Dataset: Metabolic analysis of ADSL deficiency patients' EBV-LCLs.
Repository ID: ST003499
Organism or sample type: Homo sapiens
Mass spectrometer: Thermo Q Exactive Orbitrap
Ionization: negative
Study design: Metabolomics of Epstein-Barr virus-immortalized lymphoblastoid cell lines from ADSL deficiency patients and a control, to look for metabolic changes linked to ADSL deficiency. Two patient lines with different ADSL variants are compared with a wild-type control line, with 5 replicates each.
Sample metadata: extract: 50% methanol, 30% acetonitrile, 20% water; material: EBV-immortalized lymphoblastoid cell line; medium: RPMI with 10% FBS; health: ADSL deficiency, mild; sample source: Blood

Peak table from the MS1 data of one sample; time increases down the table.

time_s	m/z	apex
147	271.229	5.1e4
148	125.900	3.1e5
148	235.121	5.8e4
148	235.954	5.0e4
149	75.002	3.2e5
149	261.113	7.9e4
149	204.913	7.6e4
151	199.007	2.3e5
151	141.092	1.5e5
151	444.199	1.2e5
151	221.150	1.1e5
151	822.584	1.0e5
151	135.971	9.2e4
151	108.022	9.1e4
151	325.185	5.5e4
152	73.030	5.0e5
152	116.935	4.8e5
152	95.980	3.9e5
152	763.562	1.8e5
152	330.172	1.3e5
152	190.016	8.8e4
152	325.156	8.4e4
152	860.613	8.3e4
152	146.926	7.8e4
152	305.176	7.7e4
152	335.150	6.9e4
152	221.082	6.2e4
152	760.515	5.6e4
152	267.160	5.5e4
152	298.047	5.1e4
153	129.019	6.3e5
153	248.080	5.9e5
153	141.067	5.7e5
153	238.109	4.9e5
153	214.833	4.8e5
153	132.929	4.7e5
153	212.835	4.6e5
153	100.041	3.7e5
153	242.176	3.0e5
153	152.072	2.4e5
153	164.083	2.1e5
153	307.167	2.1e5
153	205.867	1.8e5
153	464.315	1.8e5
153	216.830	1.7e5
153	110.025	1.6e5
153	262.145	1.4e5
153	337.907	1.4e5
153	386.183	1.4e5
153	789.550	1.3e5
153	203.869	1.2e5
153	223.798	1.2e5
153	277.145	1.2e5
153	193.051	1.1e5
153	149.061	1.0e5
153	154.943	9.5e4
153	279.124	9.3e4
153	252.136	8.9e4
153	411.090	7.9e4
153	339.905	7.7e4
153	264.161	7.4e4
153	193.087	7.3e4
153	128.072	7.2e4
153	170.090	6.1e4
154	480.310	6.1e5
154	115.040	6.1e5
154	199.061	5.1e5
154	171.066	5.0e5
154	241.073	4.9e5
154	245.103	4.3e5
154	213.077	4.3e5
154	436.284	4.1e5
154	599.321	3.8e5
154	185.046	3.2e5
154	260.129	3.0e5
154	131.071	3.0e5
154	155.071	2.7e5
154	227.093	2.6e5
154	223.109	2.5e5
154	159.066	2.5e5
154	582.343	2.3e5
154	247.119	2.3e5
154	584.359	2.2e5
154	211.061	2.1e5
154	229.109	2.1e5
154	199.098	2.1e5
154	283.119	1.9e5
154	271.119	1.9e5
154	297.135	1.8e5
154	269.103	1.8e5
154	397.199	1.8e5
154	238.122	1.8e5
154	159.103	1.7e5
154	313.130	1.7e5
154	255.088	1.6e5
154	299.114	1.5e5
154	183.066	1.5e5
154	225.077	1.5e5
154	197.082	1.5e5
154	152.986	1.4e5
154	283.155	1.4e5
154	207.103	1.4e5
154	259.119	1.4e5
154	267.124	1.3e5
154	217.108	1.3e5
154	285.135	1.3e5
154	241.108	1.3e5
154	300.120	1.3e5
154	183.077	1.3e5
154	239.093	1.3e5
154	254.104	1.3e5
154	122.072	1.3e5
154	365.162	1.2e5
154	227.129	1.2e5
154	261.134	1.2e5
154	255.124	1.2e5
154	299.150	1.2e5
154	269.140	1.1e5
154	97.066	1.1e5
154	240.088	1.1e5
154	211.098	1.1e5
154	281.140	1.1e5
154	323.151	1.1e5
154	139.076	1.1e5
154	325.166	1.1e5
154	287.114	1.0e5
154	200.093	9.9e4
154	253.108	9.3e4
154	153.056	9.3e4
154	337.166	9.3e4
154	167.071	9.2e4
154	311.114	9.1e4
154	183.103	8.6e4
154	96.960	8.6e4
154	301.130	8.5e4
154	209.082	8.5e4
154	212.093	8.2e4
154	201.113	7.9e4
154	309.135	7.9e4
154	351.145	7.6e4
154	181.087	7.5e4
154	321.108	6.9e4
154	311.151	6.8e4
154	221.801	6.6e4
154	225.113	6.5e4
154	108.046	6.2e4
156	117.056	6.4e5
156	159.056	6.4e5
156	454.112	6.2e5
156	143.071	5.7e5
156	99.056	5.5e5
156	127.040	4.5e5
156	226.552	4.5e5
156	156.067	4.3e5
156	231.087	4.2e5
156	143.035	4.1e5
156	187.061	3.9e5
156	133.992	3.9e5
156	158.082	3.8e5
156	215.093	3.8e5
156	123.057	3.5e5
156	145.051	3.3e5
156	125.900	3.2e5
156	226.109	3.2e5
156	201.077	3.2e5
156	177.023	3.1e5
156	227.104	3.1e5
156	170.082	2.9e5
156	217.072	2.8e5
156	99.045	2.7e5
156	203.056	2.6e5
156	233.103	2.4e5
156	133.087	2.3e5
156	155.035	2.2e5
156	131.035	2.2e5
156	99.009	2.2e5
156	134.061	2.2e5
156	243.088	2.0e5
156	113.061	1.8e5
156	186.077	1.8e5
156	229.072	1.8e5
156	203.093	1.7e5
156	224.093	1.7e5
156	159.030	1.6e5
156	184.061	1.6e5
156	174.077	1.6e5
156	169.051	1.5e5
156	215.056	1.5e5
156	187.109	1.5e5
156	111.045	1.4e5
156	219.088	1.4e5
156	125.061	1.4e5
156	257.103	1.3e5
156	273.098	1.3e5
156	141.056	1.2e5
156	175.061	1.2e5
156	261.098	1.2e5
156	247.082	1.2e5
156	126.056	1.1e5
156	189.077	1.1e5
156	217.119	1.1e5
156	187.098	1.0e5
156	242.104	1.0e5
156	214.071	9.6e4
156	138.056	9.4e4
156	249.171	9.2e4
156	125.024	9.1e4
156	154.051	9.1e4
156	285.098	8.9e4
156	177.077	8.7e4
156	273.135	8.6e4
156	295.119	8.3e4
156	145.087	7.9e4
156	481.247	7.6e4
156	195.066	6.9e4
156	241.145	6.2e4
157	482.255	4.1e5
157	103.040	3.6e5
157	162.023	3.6e5
157	93.046	3.5e5
157	483.263	3.4e5
157	166.051	2.0e5
157	470.255	1.9e5
157	201.088	1.8e5
157	122.025	1.1e5
157	471.262	1.1e5
157	125.036	9.9e4
157	106.041	9.5e4
157	457.247	7.0e4
157	213.150	5.2e4
157	167.035	4.9e4
158	132.868	3.0e5
158	134.865	1.8e5
158	172.098	1.6e5
158	154.015	1.1e5
158	219.164	8.5e4
158	136.040	5.0e4
159	178.815	4.6e5
159	176.817	2.9e5
159	180.813	2.0e5
159	182.811	5.6e4
159	114.902	5.5e4
161	114.936	2.0e5
161	213.054	8.5e4
161	437.241	4.8e4
162	219.186	1.1e5
162	150.056	1.1e5
162	219.141	5.3e4
163	80.917	2.3e5
163	186.041	8.5e4
163	252.088	8.2e4
164	170.997	6.5e5
164	846.589	4.9e4
166	94.993	6.2e4
166	371.066	5.1e4
167	179.035	2.7e5
167	295.228	4.8e4
167	244.171	4.8e4
168	281.099	2.5e5
168	300.028	6.6e4
168	134.054	5.3e4
169	298.030	6.3e4
171	162.077	2.8e5
172	268.925	9.1e4
172	146.082	4.9e4
173	392.069	6.7e4
175	107.934	2.6e5
175	255.124	4.9e4
176	125.900	2.7e5
176	118.005	7.7e4
176	207.830	6.3e4
176	160.849	5.6e4
177	105.936	5.1e5
177	78.919	2.4e5
177	174.955	1.5e5
177	118.051	5.5e4
177	125.036	4.7e4
178	88.041	2.1e5
178	219.142	6.3e4
178	249.782	6.1e4
178	198.865	5.7e4
180	94.993	6.5e4
181	110.976	1.6e5
181	148.007	9.5e4
181	240.085	9.5e4
181	170.102	7.8e4
182	73.030	5.1e5
182	190.072	3.0e5
182	144.030	6.4e4
182	196.073	5.4e4
183	144.067	1.8e5
183	154.037	6.8e4
185	82.954	1.4e5
186	84.951	6.1e4
186	269.249	5.9e4
187	129.019	2.3e5
187	219.186	1.3e5
187	103.015	6.0e4
188	73.030	5.2e5
188	348.014	9.8e4
188	302.066	6.0e4
188	219.143	5.9e4
188	141.019	5.0e4
190	196.029	2.9e5
190	272.019	5.6e4
190	395.133	4.9e4
190	163.040	4.9e4
190	166.040	4.7e4
191	266.090	2.7e5
191	78.919	2.6e5
191	329.086	2.5e5
191	346.016	1.1e5
191	219.186	1.1e5
191	288.071	6.0e4
191	174.962	4.9e4
191	149.024	4.9e4
192	76.970	2.7e5
192	173.957	2.1e5
192	243.081	9.9e4
192	189.041	6.5e4
192	169.051	4.8e4
193	228.932	5.3e5
193	89.020	4.4e5
193	310.878	6.7e4
193	252.169	5.3e4
195	85.030	4.1e5
195	219.164	1.3e5
195	251.149	6.0e4
195	213.150	6.0e4
195	215.129	5.8e4
195	219.210	5.7e4
195	123.009	5.4e4
195	222.915	4.9e4
195	199.073	4.9e4
196	173.045	5.9e5
196	194.906	5.6e5
196	400.868	1.4e5
196	312.915	1.0e5
196	272.884	8.5e4
197	75.009	3.9e5
197	188.939	2.8e5
197	294.904	2.6e5
197	78.919	2.6e5
197	334.897	2.4e5
197	156.943	7.3e4
197	313.931	7.0e4
197	297.244	6.8e4
197	140.986	6.0e4
197	72.993	4.9e4
198	80.917	2.8e5
198	298.990	2.5e5
198	232.925	2.4e5
198	312.012	1.2e5
198	254.882	1.2e5
198	222.012	9.2e4
198	92.026	7.7e4
198	194.940	6.9e4
198	205.072	5.4e4
200	80.012	4.8e5
200	154.947	3.1e5
200	161.065	1.4e5
200	195.906	1.1e5
200	315.058	9.9e4
200	244.906	6.9e4
201	102.056	6.2e5
201	76.970	2.6e5
201	78.919	2.4e5
201	307.112	1.9e5
201	213.186	1.1e5
201	252.884	1.1e5
201	185.118	1.1e5
201	192.998	8.0e4
201	139.976	7.8e4
202	142.051	1.6e5
202	83.036	6.5e4
203	89.042	5.8e4
205	125.899	2.0e5
205	71.014	1.2e5
205	250.037	1.0e5
205	377.983	8.7e4
205	178.072	8.5e4
205	288.986	8.2e4
205	290.029	7.6e4
205	247.083	6.1e4
205	204.088	6.0e4
205	159.103	6.0e4
205	202.072	5.6e4
206	80.917	2.1e5
206	182.054	1.6e5
206	179.056	9.9e4
206	156.963	8.8e4
206	93.019	8.3e4
207	100.004	6.9e4
207	820.573	5.3e4
208	89.047	1.5e5
208	89.001	1.4e5
208	134.973	5.6e4
210	112.052	6.1e5
210	89.032	2.4e5
210	272.922	7.3e4
